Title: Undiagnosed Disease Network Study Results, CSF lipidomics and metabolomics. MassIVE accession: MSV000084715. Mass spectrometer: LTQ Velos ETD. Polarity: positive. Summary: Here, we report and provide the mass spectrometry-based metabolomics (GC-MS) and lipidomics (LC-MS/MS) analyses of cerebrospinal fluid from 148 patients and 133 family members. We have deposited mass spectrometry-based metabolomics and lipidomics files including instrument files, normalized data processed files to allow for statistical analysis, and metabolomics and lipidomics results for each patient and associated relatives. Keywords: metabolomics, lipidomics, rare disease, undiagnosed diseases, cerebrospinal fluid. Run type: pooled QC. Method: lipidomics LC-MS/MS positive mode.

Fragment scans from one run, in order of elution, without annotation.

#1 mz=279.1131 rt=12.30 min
261.1873 ; intensité 4
225.0107 ; intensité 4
223.0546 ; intensité 100
215.1068 ; intensité 41
205.0641 ; intensité 52
197.1586 ; intensité 3
193.1133 ; intensité 5
187.1732 ; intensité 7
148.9866 ; intensité 11

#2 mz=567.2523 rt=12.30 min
567.2531 ; intensité 100
511.1905 ; intensité 61
510.1864 ; intensité 18
455.1287 ; intensité 18
454.1289 ; intensité 8
379.0959 ; intensité 14
378.0955 ; intensité 24
377.0907 ; intensité 15
281.1203 ; intensité 7
280.1177 ; intensité 15
273.2122 ; intensité 8
272.2083 ; intensité 9
271.2065 ; intensité 7
225.0580 ; intensité 8
224.0546 ; intensité 15
223.0516 ; intensité 19
216.1478 ; intensité 9
215.1436 ; intensité 7

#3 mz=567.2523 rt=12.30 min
511.2116 ; intensité 100
510.2702 ; intensité 35
509.2300 ; intensité 3
455.1291 ; intensité 5
337.1841 ; intensité 8
336.2032 ; intensité 7
335.1653 ; intensité 5
273.2099 ; intensité 4
272.2156 ; intensité 4

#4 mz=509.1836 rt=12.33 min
509.1793 ; intensité 11
453.6821 ; intensité 3
453.0812 ; intensité 100
397.0291 ; intensité 4
279.0655 ; intensité 9
223.0252 ; intensité 14

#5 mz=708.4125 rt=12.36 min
691.2953 ; intensité 68
690.0585 ; intensité 17
677.5500 ; intensité 40
651.2394 ; intensité 7
647.5968 ; intensité 13
633.4652 ; intensité 33
632.4523 ; intensité 25
623.2754 ; intensité 75
622.3972 ; intensité 74
621.3624 ; intensité 100
592.7866 ; intensité 13
539.1420 ; intensité 7
504.3759 ; intensité 23
453.5365 ; intensité 28
424.4572 ; intensité 16
305.8651 ; intensité 26
290.2938 ; intensité 30
221.0326 ; intensité 15

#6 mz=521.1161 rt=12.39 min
487.2826 ; intensité 5
460.3129 ; intensité 5
453.1020 ; intensité 9
415.0388 ; intensité 14
400.9870 ; intensité 11
299.0610 ; intensité 44
281.0511 ; intensité 100
225.0426 ; intensité 30
223.0635 ; intensité 97
207.0324 ; intensité 13
163.8589 ; intensité 6
149.0445 ; intensité 13
147.0652 ; intensité 10

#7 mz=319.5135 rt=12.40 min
302.1935 ; intensité 4
301.2595 ; intensité 100
287.2522 ; intensité 5
276.8350 ; intensité 5
263.1504 ; intensité 10
249.1437 ; intensité 4
245.1920 ; intensité 3
237.2051 ; intensité 3
189.1596 ; intensité 4
175.1590 ; intensité 4
165.2082 ; intensité 8
147.1771 ; intensité 4
135.0313 ; intensité 10
127.1157 ; intensité 5
123.1209 ; intensité 16
121.1554 ; intensité 6
95.1208 ; intensité 17
81.0639 ; intensité 14

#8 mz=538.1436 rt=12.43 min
521.0839 ; intensité 100
519.7693 ; intensité 7
505.3920 ; intensité 5
478.3904 ; intensité 5
447.2353 ; intensité 5

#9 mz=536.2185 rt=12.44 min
528.3105 ; intensité 10
527.0480 ; intensité 17
519.2510 ; intensité 100
518.5656 ; intensité 51
517.4020 ; intensité 14
503.1598 ; intensité 35
500.1607 ; intensité 16
494.3306 ; intensité 10
479.0231 ; intensité 12
478.1606 ; intensité 16
477.3267 ; intensité 18
476.2510 ; intensité 22
451.9795 ; intensité 12
451.0796 ; intensité 13
445.0672 ; intensité 84
311.3574 ; intensité 23
298.8083 ; intensité 18
281.0632 ; intensité 21

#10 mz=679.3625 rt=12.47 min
662.3996 ; intensité 100
661.5720 ; intensité 46
660.4852 ; intensité 20
651.3774 ; intensité 10
621.3557 ; intensité 20
620.5598 ; intensité 27
619.2090 ; intensité 24
616.3007 ; intensité 37
594.9130 ; intensité 7
594.0252 ; intensité 21
577.6033 ; intensité 6
570.5128 ; intensité 7
558.2061 ; intensité 7
555.4051 ; intensité 6
413.1619 ; intensité 16
391.3392 ; intensité 11
299.0066 ; intensité 7
255.2781 ; intensité 10

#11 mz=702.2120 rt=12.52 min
685.4062 ; intensité 39
684.6572 ; intensité 11
683.9710 ; intensité 11
667.1562 ; intensité 89
666.2015 ; intensité 25
644.3527 ; intensité 21
643.6499 ; intensité 8
642.1566 ; intensité 11
617.0345 ; intensité 19
519.0187 ; intensité 13
463.0969 ; intensité 8
445.0023 ; intensité 100
429.0608 ; intensité 35
371.0007 ; intensité 49
355.0128 ; intensité 29
297.0798 ; intensité 19
281.0504 ; intensité 8
223.0682 ; intensité 21

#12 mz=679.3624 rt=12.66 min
662.5133 ; intensité 100
661.4881 ; intensité 30
660.6548 ; intensité 14
644.7346 ; intensité 3
635.3482 ; intensité 4
633.0374 ; intensité 4
622.3292 ; intensité 4
620.9603 ; intensité 24
619.1512 ; intensité 7
618.4926 ; intensité 7
597.3719 ; intensité 4
595.0472 ; intensité 5
594.0336 ; intensité 8
581.0205 ; intensité 3
574.4195 ; intensité 3
451.9661 ; intensité 4
421.2936 ; intensité 12
398.4592 ; intensité 4
